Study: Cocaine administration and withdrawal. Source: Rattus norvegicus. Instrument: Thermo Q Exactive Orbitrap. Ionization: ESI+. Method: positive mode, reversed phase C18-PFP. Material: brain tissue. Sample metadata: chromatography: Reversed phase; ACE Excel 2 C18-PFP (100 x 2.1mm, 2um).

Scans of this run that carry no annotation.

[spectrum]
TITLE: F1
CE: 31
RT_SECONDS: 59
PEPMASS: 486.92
|m/z (Th)|Height|
|---|---|
|244.01|1000|

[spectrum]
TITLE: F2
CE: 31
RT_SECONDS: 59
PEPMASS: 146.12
|m/z (Th)|Height|
|---|---|
|60.18|130|
|85.14|351|
|86.21|314|
|87.09|882|
|88.17|46|
|99.20|52|
|100.06|17|
|104.07|778|
|105.10|31|
|111.16|24|
|127.09|276|
|128.09|1000|
|129.04|595|
|130.07|26|
|146.12|16|

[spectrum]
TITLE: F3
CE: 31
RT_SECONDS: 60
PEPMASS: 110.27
|m/z (Th)|Height|
|---|---|
|55.14|13|
|64.86|48|
|67.28|127|
|68.18|272|
|69.17|51|
|81.62|172|
|82.52|383|
|83.18|1000|
|84.05|245|
|91.25|10|
|92.47|119|
|93.13|523|
|94.17|309|
|95.03|79|
|110.06|96|

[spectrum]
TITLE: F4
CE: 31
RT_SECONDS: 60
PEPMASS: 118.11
|m/z (Th)|Height|
|---|---|
|72.11|1000|

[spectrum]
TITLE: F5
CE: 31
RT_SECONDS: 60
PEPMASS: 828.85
|m/z (Th)|Height|
|---|---|
|333.23|356|
|515.31|463|
|620.41|147|
|649.09|470|
|656.20|154|
|773.49|155|
|809.24|724|
|810.85|1000|

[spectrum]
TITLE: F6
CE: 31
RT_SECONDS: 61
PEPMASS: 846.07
|m/z (Th)|Height|
|---|---|
|342.22|167|
|367.37|155|
|450.17|112|
|486.71|250|
|504.87|215|
|648.71|629|
|666.47|640|
|667.28|103|
|699.08|153|
|722.99|127|
|810.53|600|
|815.25|101|
|828.67|1000|

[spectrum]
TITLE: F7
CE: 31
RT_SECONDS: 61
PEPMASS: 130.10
|m/z (Th)|Height|
|---|---|
|74.01|11|
|84.10|1000|
|85.13|16|
|111.18|18|
|112.06|390|
|113.06|11|
|130.16|15|

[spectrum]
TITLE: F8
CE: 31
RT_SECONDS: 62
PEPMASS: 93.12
|m/z (Th)|Height|
|---|---|
|57.08|119|
|75.05|1000|

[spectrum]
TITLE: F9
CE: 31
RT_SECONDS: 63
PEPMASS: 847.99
|m/z (Th)|Height|
|---|---|
|344.21|180|
|353.23|71|
|434.18|1000|
|486.33|45|
|487.21|38|
|596.15|95|
|648.86|56|
|649.80|45|
|668.25|60|
|677.23|113|
|686.40|260|
|737.17|38|
|747.16|82|
|749.31|46|
|758.32|565|
|767.26|429|
|767.92|54|
|810.78|76|
|811.76|39|
|818.32|158|
|828.82|136|
|829.88|78|

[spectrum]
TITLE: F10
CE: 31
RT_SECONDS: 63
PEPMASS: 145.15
|m/z (Th)|Height|
|---|---|
|85.11|1000|
|86.07|63|
|99.14|68|
|103.17|43|
|127.09|618|

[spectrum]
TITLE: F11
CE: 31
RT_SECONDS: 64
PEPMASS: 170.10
|m/z (Th)|Height|
|---|---|
|124.10|1000|
|153.02|198|

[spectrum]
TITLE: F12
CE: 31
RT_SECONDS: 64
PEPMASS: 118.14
|m/z (Th)|Height|
|---|---|
|72.12|1000|

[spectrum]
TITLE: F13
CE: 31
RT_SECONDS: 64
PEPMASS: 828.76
|m/z (Th)|Height|
|---|---|
|324.96|220|
|487.10|423|
|505.03|518|
|540.94|1000|
|571.88|284|
|624.70|152|
|660.74|436|
|665.20|392|
|681.70|261|
|765.57|208|

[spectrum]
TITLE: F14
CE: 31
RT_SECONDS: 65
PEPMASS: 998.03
|m/z (Th)|Height|
|---|---|
|288.81|28|
|324.41|99|
|325.05|597|
|450.63|33|
|485.86|170|
|486.69|1000|
|504.53|60|
|612.89|14|
|647.99|105|
|648.76|529|
|666.09|13|
|666.71|96|
|810.66|164|
|828.57|59|
|829.20|29|

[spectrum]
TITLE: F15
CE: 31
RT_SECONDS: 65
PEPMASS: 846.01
|m/z (Th)|Height|
|---|---|
|336.62|115|
|487.15|184|
|505.51|207|
|649.11|288|
|649.83|323|
|665.87|281|
|666.83|593|
|677.63|364|
|735.16|904|
|761.04|330|
|761.98|158|
|810.50|156|
|811.23|513|
|815.30|1000|
|829.00|377|
|829.94|204|

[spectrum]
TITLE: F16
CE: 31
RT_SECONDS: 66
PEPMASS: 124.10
|m/z (Th)|Height|
|---|---|
|57.20|30|
|77.93|6|
|80.16|14|
|81.23|24|
|82.33|18|
|89.06|7|
|95.22|16|
|96.06|11|
|97.18|37|
|106.10|66|
|107.20|55|
|115.62|11|
|124.04|1000|

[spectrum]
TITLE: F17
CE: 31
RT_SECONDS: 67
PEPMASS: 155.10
|m/z (Th)|Height|
|---|---|
|56.09|10|
|102.14|13|
|107.19|86|
|108.11|306|
|109.12|283|
|136.20|74|
|137.09|1000|
|138.07|943|

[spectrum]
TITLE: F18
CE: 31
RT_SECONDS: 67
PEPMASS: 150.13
|m/z (Th)|Height|
|---|---|
|104.15|196|
|133.08|1000|

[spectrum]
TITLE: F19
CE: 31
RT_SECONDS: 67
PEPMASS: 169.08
|m/z (Th)|Height|
|---|---|
|107.07|11|
|123.07|18|
|124.12|25|
|126.01|55|
|141.12|1000|
|142.06|50|
|150.42|17|
|151.08|104|
|152.04|258|
|153.15|33|
|169.17|25|

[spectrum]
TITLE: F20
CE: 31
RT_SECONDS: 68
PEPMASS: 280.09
|m/z (Th)|Height|
|---|---|
|262.13|1000|

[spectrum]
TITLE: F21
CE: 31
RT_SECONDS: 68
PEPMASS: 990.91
|m/z (Th)|Height|
|---|---|
|325.13|43|
|355.00|133|
|486.20|246|
|487.90|140|
|648.65|1000|
|748.57|423|
|777.88|49|
|796.33|70|
|810.96|141|
|824.93|353|
|828.28|447|
|908.27|179|
|925.27|221|
|972.82|199|

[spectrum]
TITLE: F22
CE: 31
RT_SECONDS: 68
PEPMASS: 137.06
|m/z (Th)|Height|
|---|---|
|56.93|14|
|64.08|41|
|65.08|102|
|73.23|65|
|81.18|311|
|85.13|49|
|89.40|21|
|90.08|188|
|91.15|47|
|93.27|21|
|94.14|53|
|95.09|351|
|100.05|167|
|101.09|63|
|107.21|23|
|108.18|88|
|109.15|100|
|110.15|45|
|118.02|51|
|119.08|1000|
|121.08|13|
|137.14|777|

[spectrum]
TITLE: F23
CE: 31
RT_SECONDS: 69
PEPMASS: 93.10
|m/z (Th)|Height|
|---|---|
|57.06|120|
|75.05|1000|

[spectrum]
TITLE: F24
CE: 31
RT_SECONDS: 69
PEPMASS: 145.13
|m/z (Th)|Height|
|---|---|
|85.15|1000|
|86.18|39|
|99.16|21|
|103.14|27|
|127.09|307|

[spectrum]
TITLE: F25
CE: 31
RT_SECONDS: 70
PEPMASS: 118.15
|m/z (Th)|Height|
|---|---|
|72.21|1000|

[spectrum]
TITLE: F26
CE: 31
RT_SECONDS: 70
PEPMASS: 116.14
|m/z (Th)|Height|
|---|---|
|70.09|1000|
|71.16|13|
|74.18|15|
|84.14|89|
|87.14|11|
|88.16|22|
|97.04|31|
|98.16|26|
|116.16|10|

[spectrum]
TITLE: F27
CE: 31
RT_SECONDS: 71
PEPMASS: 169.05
|m/z (Th)|Height|
|---|---|
|95.21|12|
|107.12|56|
|109.14|45|
|122.09|29|
|123.13|135|
|124.07|49|
|125.16|15|
|126.11|29|
|127.15|21|
|133.23|12|
|137.05|68|
|140.08|58|
|141.09|531|
|142.17|16|
|150.96|1000|
|152.04|121|
|153.06|17|

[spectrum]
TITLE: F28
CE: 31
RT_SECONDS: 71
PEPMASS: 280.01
|m/z (Th)|Height|
|---|---|
|221.26|46|
|234.24|10|
|262.10|1000|

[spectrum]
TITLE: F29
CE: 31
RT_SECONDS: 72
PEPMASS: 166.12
|m/z (Th)|Height|
|---|---|
|105.16|13|
|115.10|14|
|119.32|30|
|120.15|133|
|121.02|14|
|122.21|20|
|123.15|80|
|124.17|119|
|125.08|14|
|130.71|23|
|133.02|38|
|133.97|13|
|135.04|11|
|137.09|33|
|138.07|79|
|147.03|50|
|148.15|169|
|148.99|1000|
|150.16|51|
|156.96|12|
|157.95|11|
|166.10|92|

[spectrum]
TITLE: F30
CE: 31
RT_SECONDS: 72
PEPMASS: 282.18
|m/z (Th)|Height|
|---|---|
|150.13|1000|
|151.20|20|
|263.11|56|
|264.19|16|

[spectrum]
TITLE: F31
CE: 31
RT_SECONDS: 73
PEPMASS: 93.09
|m/z (Th)|Height|
|---|---|
|57.13|113|
|75.07|1000|

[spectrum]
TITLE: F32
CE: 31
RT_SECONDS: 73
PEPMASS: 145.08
|m/z (Th)|Height|
|---|---|
|84.23|32|
|85.14|1000|
|86.10|58|
|99.16|29|
|103.08|50|
|127.09|487|

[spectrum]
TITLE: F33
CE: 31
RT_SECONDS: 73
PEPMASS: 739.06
|m/z (Th)|Height|
|---|---|
|253.03|171|
|315.38|103|
|415.34|136|
|420.33|46|
|444.36|133|
|451.68|421|
|521.30|80|
|556.43|1000|
|568.34|359|
|573.18|276|
|576.43|168|
|608.29|160|
|666.55|240|
|667.44|60|
|684.32|192|
|685.35|158|
|689.19|65|
|701.29|870|
|702.27|158|
|703.10|167|
|719.56|138|
|721.21|376|

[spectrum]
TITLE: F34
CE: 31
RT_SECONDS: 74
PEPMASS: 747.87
|m/z (Th)|Height|
|---|---|
|406.53|255|
|423.31|175|
|488.63|147|
|545.01|143|
|665.72|219|
|702.78|389|
|710.43|1000|
|728.23|321|
|729.05|161|
|730.85|262|

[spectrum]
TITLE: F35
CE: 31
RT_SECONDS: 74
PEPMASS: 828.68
|m/z (Th)|Height|
|---|---|
|289.04|40|
|324.98|301|
|411.19|47|
|485.45|35|
|486.19|156|
|486.85|484|
|504.05|47|
|546.15|14|
|619.26|26|
|630.86|54|
|648.68|1000|
|663.83|27|
|677.37|42|
|727.35|24|
|745.70|20|
|756.54|24|
|766.39|25|
|770.07|19|
|804.14|31|
|809.33|87|
|810.53|409|
|811.35|16|

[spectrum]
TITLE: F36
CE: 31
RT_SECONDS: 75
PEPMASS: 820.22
|m/z (Th)|Height|
|---|---|
|325.06|136|
|326.47|192|
|438.59|184|
|492.17|781|
|495.23|103|
|546.23|138|
|566.08|165|
|567.89|121|
|593.45|108|
|596.83|162|
|648.49|592|
|649.24|456|
|651.18|98|
|729.84|1000|
|731.47|90|
|737.71|729|
|738.98|631|
|758.83|561|
|760.31|183|
|765.97|205|
|801.24|134|
|804.39|862|

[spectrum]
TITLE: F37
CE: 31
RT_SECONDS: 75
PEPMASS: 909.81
|m/z (Th)|Height|
|---|---|
|287.03|422|
|326.71|118|
|333.33|102|
|431.30|127|
|669.23|310|
|670.60|260|
|671.56|268|
|681.34|482|
|751.78|1000|
|759.75|82|
|832.67|557|
|842.54|537|
|870.32|690|

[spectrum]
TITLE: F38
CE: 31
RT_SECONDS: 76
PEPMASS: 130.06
|m/z (Th)|Height|
|---|---|
|84.10|1000|
|102.12|15|

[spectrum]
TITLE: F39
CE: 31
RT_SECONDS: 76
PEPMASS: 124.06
|m/z (Th)|Height|
|---|---|
|107.07|1000|

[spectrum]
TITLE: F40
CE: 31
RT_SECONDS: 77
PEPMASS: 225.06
|m/z (Th)|Height|
|---|---|
|208.07|1000|

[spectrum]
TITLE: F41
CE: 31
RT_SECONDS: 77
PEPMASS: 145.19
|m/z (Th)|Height|
|---|---|
|85.11|1000|
|86.06|62|
|99.10|25|
|103.22|42|
|127.05|437|

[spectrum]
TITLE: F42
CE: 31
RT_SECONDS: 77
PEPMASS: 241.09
|m/z (Th)|Height|
|---|---|
|70.19|14|
|84.09|212|
|85.17|12|
|98.19|31|
|100.16|16|
|126.10|28|
|128.20|316|
|129.17|24|
|144.19|165|
|145.07|10|
|152.23|14|
|158.18|22|
|168.10|34|
|196.09|1000|
|197.14|117|
|213.19|59|
|214.12|11|
|221.92|23|
|223.02|54|
|224.03|78|
|241.26|61|

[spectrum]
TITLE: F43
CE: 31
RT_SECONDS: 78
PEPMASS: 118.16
|m/z (Th)|Height|
|---|---|
|72.11|1000|
|100.11|49|
|101.15|13|

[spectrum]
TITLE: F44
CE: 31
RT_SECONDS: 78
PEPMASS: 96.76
|m/z (Th)|Height|
|---|---|
|52.91|104|
|55.14|305|
|56.91|58|
|69.13|1000|
|79.17|626|
|97.08|182|

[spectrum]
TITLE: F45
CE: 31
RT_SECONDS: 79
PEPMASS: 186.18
|m/z (Th)|Height|
|---|---|
|139.24|11|
|140.26|158|
|169.06|1000|
|170.17|12|

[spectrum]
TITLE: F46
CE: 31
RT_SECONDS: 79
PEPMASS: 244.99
|m/z (Th)|Height|
|---|---|
|113.05|1000|

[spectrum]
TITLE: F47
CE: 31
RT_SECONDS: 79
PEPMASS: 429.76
|m/z (Th)|Height|
|---|---|
|162.15|46|
|186.12|105|
|238.93|27|
|293.99|88|
|330.33|70|
|341.16|1000|
|342.16|173|
|353.17|298|
|354.24|49|
|359.96|32|
|368.17|45|
|370.10|71|
|371.16|130|
|372.18|53|
|384.05|38|
|385.02|60|
|388.09|135|
|389.21|29|
|408.23|32|
|411.26|68|
|412.19|97|
|413.24|75|

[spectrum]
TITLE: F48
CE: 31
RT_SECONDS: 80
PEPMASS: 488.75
|m/z (Th)|Height|
|---|---|
|149.00|15|
|164.08|1000|
|165.14|94|
|245.09|190|
|326.09|306|
|327.27|49|
|355.96|17|
|359.32|29|
|387.29|13|
|427.81|15|
|443.36|12|
|469.88|108|
|471.25|42|
|480.35|10|

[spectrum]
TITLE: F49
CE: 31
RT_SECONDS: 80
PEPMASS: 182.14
|m/z (Th)|Height|
|---|---|
|133.13|17|
|134.13|29|
|135.23|18|
|136.11|255|
|138.24|31|
|163.06|80|
|165.01|1000|
|166.14|12|

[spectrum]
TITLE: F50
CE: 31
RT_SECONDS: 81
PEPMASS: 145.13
|m/z (Th)|Height|
|---|---|
|85.10|1000|
|86.12|65|
|99.07|25|
|103.18|49|
|127.07|441|

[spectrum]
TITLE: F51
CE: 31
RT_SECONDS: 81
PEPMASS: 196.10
|m/z (Th)|Height|
|---|---|
|150.08|18|
|164.05|43|
|178.02|1000|
|179.10|75|
|196.07|263|

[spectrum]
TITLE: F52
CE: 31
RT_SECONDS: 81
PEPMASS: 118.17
|m/z (Th)|Height|
|---|---|
|58.11|15|
|72.12|1000|
|76.11|23|
|100.07|525|
|101.14|16|

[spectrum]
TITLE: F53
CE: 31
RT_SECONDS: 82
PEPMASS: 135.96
|m/z (Th)|Height|
|---|---|
|89.15|79|
|90.14|10|
|93.11|36|
|107.11|86|
|108.11|15|
|112.71|32|
|117.13|13|
|118.98|1000|
|126.65|25|

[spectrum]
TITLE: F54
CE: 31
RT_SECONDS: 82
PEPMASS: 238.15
|m/z (Th)|Height|
|---|---|
|178.12|55|
|192.11|90|
|194.06|281|
|195.10|28|
|202.10|32|
|220.09|1000|
|221.11|107|

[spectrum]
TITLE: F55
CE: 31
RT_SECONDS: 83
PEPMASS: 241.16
|m/z (Th)|Height|
|---|---|
|70.08|17|
|84.10|211|
|85.13|11|
|98.17|31|
|126.19|22|
|128.12|279|
|129.24|16|
|144.21|133|
|152.11|13|
|158.16|23|
|168.17|34|
|194.21|23|
|196.09|1000|
|197.20|116|
|198.21|11|
|213.17|44|
|214.25|13|
|220.13|42|
|222.10|189|
|223.11|78|
|224.04|10|
|241.21|54|

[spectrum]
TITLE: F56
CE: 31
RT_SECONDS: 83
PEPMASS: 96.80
|m/z (Th)|Height|
|---|---|
|55.26|250|
|67.23|116|
|69.09|1000|
|79.06|222|

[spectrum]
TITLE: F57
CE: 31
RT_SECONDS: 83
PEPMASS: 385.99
|m/z (Th)|Height|
|---|---|
|134.07|71|
|137.13|19|
|232.10|29|
|250.08|1000|

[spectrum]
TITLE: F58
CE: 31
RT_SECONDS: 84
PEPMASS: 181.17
|m/z (Th)|Height|
|---|---|
|85.17|11|
|121.16|16|
|123.15|44|
|133.07|424|
|134.17|782|
|135.10|811|
|136.12|78|
|138.14|1000|
|139.17|100|
|148.99|220|
|151.44|15|
|152.09|73|
|153.13|47|
|154.17|23|
|161.22|21|
|162.20|88|
|163.09|143|
|164.14|286|
|165.24|32|
|171.87|13|
|172.97|15|
|181.19|30|

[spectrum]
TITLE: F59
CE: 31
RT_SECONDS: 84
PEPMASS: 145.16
|m/z (Th)|Height|
|---|---|
|85.14|1000|
|86.15|58|
|99.12|16|
|103.09|50|
|127.09|417|

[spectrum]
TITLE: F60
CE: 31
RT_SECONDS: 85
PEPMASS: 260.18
|m/z (Th)|Height|
|---|---|
|84.12|220|
|101.12|19|
|116.08|19|
|119.18|25|
|129.08|1000|
|130.11|55|
|145.14|31|
|147.07|167|
|148.07|18|
|190.35|13|
|197.24|34|
|199.17|84|
|213.03|59|
|214.15|16|
|223.17|31|
|224.15|13|
|225.19|22|
|241.10|712|
|242.14|283|
|243.13|691|
|244.22|31|
|250.28|13|
